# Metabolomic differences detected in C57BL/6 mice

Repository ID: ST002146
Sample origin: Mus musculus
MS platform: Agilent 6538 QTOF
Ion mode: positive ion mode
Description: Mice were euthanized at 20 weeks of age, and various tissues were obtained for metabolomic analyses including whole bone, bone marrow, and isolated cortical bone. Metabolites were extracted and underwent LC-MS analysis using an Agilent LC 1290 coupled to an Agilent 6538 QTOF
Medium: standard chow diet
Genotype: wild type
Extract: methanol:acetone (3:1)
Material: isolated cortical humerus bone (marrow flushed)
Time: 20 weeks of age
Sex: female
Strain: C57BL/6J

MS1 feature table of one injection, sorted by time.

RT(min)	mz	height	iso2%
3.52	676.854	2.0e3	-
3.52	274.870	2.0e3	-
3.52	479.843	1.8e3	-
3.52	669.357	1.8e3	-
3.52	483.216	1.6e3	-
3.52	809.759	1.4e3	-
3.52	1040.732	1.3e3	-
3.55	258.896	7.5e3	-
3.55	446.879	6.4e3	-
3.55	708.800	4.3e3	-
3.55	636.382	3.9e3	-
3.55	598.833	3.9e3	-
3.55	731.337	2.8e3	-
3.55	802.797	2.7e3	-
3.55	735.821	2.7e3	-
3.55	854.807	2.5e3	-
3.55	870.784	2.5e3	-
3.55	163.130	2.4e3	-
3.55	344.029	2.4e3	-
3.55	530.847	2.3e3	-
3.55	666.822	2.3e3	-
3.55	625.854	2.2e3	-
3.55	644.373	2.1e3	-
3.55	886.762	2.0e3	-
3.55	634.865	2.0e3	-
3.55	709.819	1.9e3	-
3.55	1006.757	1.8e3	-
3.55	1038.709	1.7e3	-
3.55	770.841	1.6e3	-
3.55	888.776	1.6e3	-
3.55	944.723	1.6e3	-
3.55	741.767	1.6e3	-
3.55	248.060	1.4e3	-
3.55	384.844	1.4e3	-
3.55	250.862	1.3e3	-
3.55	1217.670	1.3e3	-
3.57	572.325	7.5e3	-
3.57	174.934	6.3e3	-
3.57	139.100	6.3e3	-
3.57	430.908	5.8e3	-
3.57	420.882	5.7e3	-
3.57	107.965	5.4e3	-
3.57	556.856	4.4e3	-
3.57	109.081	3.8e3	-
3.57	624.837	3.8e3	-
3.57	692.827	3.7e3	-
3.57	514.872	3.5e3	-
3.57	640.812	3.4e3	-
3.57	653.267	3.3e3	-
3.57	580.315	3.2e3	-
3.57	718.835	3.2e3	-
3.57	651.402	2.6e3	-
3.57	760.812	2.5e3	-
3.57	792.768	2.4e3	-
3.57	589.812	2.3e3	-
3.57	124.920	2.2e3	-
3.57	751.793	2.2e3	-
3.57	786.816	2.2e3	-
3.57	938.778	2.1e3	-
3.57	818.770	2.0e3	-
3.57	860.757	1.9e3	75
3.57	877.741	1.9e3	-
3.57	326.883	1.8e3	-
3.57	954.741	1.8e3	-
3.57	964.778	1.8e3	-
3.57	990.771	1.7e3	-
3.57	1023.744	1.7e3	-
3.57	274.865	1.7e3	-
3.57	835.760	1.7e3	-
3.57	903.748	1.6e3	-
3.57	997.739	1.6e3	-
3.57	453.846	1.6e3	-
3.57	1022.730	1.6e3	-
3.57	1133.712	1.5e3	-
3.57	913.774	1.5e3	-
3.57	1048.742	1.5e3	-
3.57	930.761	1.4e3	-
3.57	177.144	1.4e3	-
3.57	437.874	1.3e3	-
3.57	876.725	1.3e3	-
3.57	851.729	1.3e3	-
3.57	389.243	1.3e3	-
3.57	506.838	1.3e3	-
3.59	106.948	7.4e3	-
3.59	107.070	6.4e3	-
3.59	200.950	5.6e3	-
3.59	488.867	4.1e3	-
3.59	436.856	3.3e3	-
3.59	608.866	3.2e3	-
3.59	636.391	3.1e3	-
3.59	190.908	2.7e3	-
3.59	844.779	2.7e3	-
3.59	724.778	2.4e3	-
3.59	702.850	2.4e3	-
3.59	750.783	2.2e3	-
3.59	450.208	2.1e3	-
3.59	472.898	1.9e3	-
3.59	922.792	1.9e3	-
3.59	970.722	1.8e3	-
3.59	980.752	1.7e3	-
3.59	828.802	1.6e3	-
3.59	391.188	1.5e3	-
3.59	1064.717	1.5e3	-
3.61	592.383	8.1e3	-
3.61	650.399	7.0e3	-
3.61	610.352	5.3e3	-
3.61	157.140	3.1e3	-
3.61	546.823	2.6e3	-
3.61	715.361	2.2e3	-
3.61	149.110	1.9e3	-
3.61	740.754	1.6e3	-
3.61	659.388	1.6e3	-
3.64	218.915	8.1e3	-
3.64	642.415	7.1e3	-
3.64	284.179	5.9e3	-
3.64	365.100	5.7e3	-
3.64	426.825	3.2e3	-
3.64	1125.644	2.3e3	-
3.64	586.851	2.2e3	-
3.64	747.489	2.2e3	-
3.64	600.323	2.1e3	-
3.64	775.511	1.9e3	-
3.64	690.741	1.7e3	-
3.64	127.118	1.3e3	-
3.66	234.891	6.7e3	-
3.66	206.890	6.5e3	-
3.66	208.886	3.6e3	-
3.66	221.035	3.4e3	-
3.66	188.031	3.1e3	-
3.66	627.265	2.5e3	-
3.66	418.794	2.4e3	-
3.66	609.304	2.2e3	-
3.66	400.821	2.2e3	-
3.66	468.807	2.1e3	-
3.66	190.140	2.0e3	-
3.66	769.470	1.4e3	-
3.66	932.599	1.3e3	-
3.68	664.426	3.8e3	-
3.68	408.763	3.7e3	-
3.68	628.398	3.3e3	-
3.68	282.821	2.3e3	-
3.68	196.860	2.1e3	-
3.68	270.792	2.0e3	-
3.68	822.626	2.0e3	-
3.68	602.695	2.0e3	-
3.68	381.073	1.5e3	-
3.68	736.576	1.5e3	-
3.68	898.556	1.5e3	-
3.70	166.133	4.1e3	-
3.70	256.812	3.7e3	-
3.70	610.850	2.4e3	-
3.70	482.696	2.4e3	-
3.70	392.792	2.2e3	-
3.70	534.709	2.1e3	-
3.70	812.602	1.8e3	-
3.70	582.638	1.5e3	-
3.70	888.530	1.3e3	-
3.73	266.846	2.7e3	-
3.73	424.737	2.6e3	-
3.73	422.739	2.2e3	-
3.73	280.824	2.2e3	-
3.73	678.620	2.0e3	-
3.73	725.499	1.7e3	-
3.73	600.698	1.7e3	-
3.73	854.582	1.6e3	-
3.73	1014.474	1.5e3	-
3.73	818.541	1.5e3	-
3.73	290.760	1.5e3	-
3.73	870.556	1.4e3	-
3.73	212.835	1.4e3	-
3.73	760.592	1.4e3	-
3.73	878.497	1.4e3	-
3.73	946.483	1.4e3	-
3.75	432.766	2.1e3	-
3.75	626.699	1.8e3	-
3.75	170.850	1.7e3	-
3.75	762.588	1.7e3	-
3.75	814.596	1.6e3	-
3.75	450.739	1.6e3	-
3.75	466.724	1.5e3	-
3.75	382.759	1.5e3	-
3.75	744.611	1.4e3	-
3.75	650.621	1.3e3	-
3.77	224.862	3.7e3	-
3.77	560.711	2.4e3	-
3.77	828.572	2.2e3	-
3.77	618.671	1.8e3	-
3.77	670.680	1.6e3	-
3.77	592.662	1.6e3	-
3.77	286.765	1.6e3	-
3.77	772.618	1.6e3	-
3.77	502.751	1.4e3	-
3.77	574.690	1.4e3	-
3.77	728.640	1.4e3	-
3.77	730.632	1.3e3	-
3.77	886.534	1.3e3	-
3.80	184.089	5.3e3	-
3.80	222.864	5.2e3	-
3.80	594.340	4.4e3	-
3.80	434.765	3.2e3	-
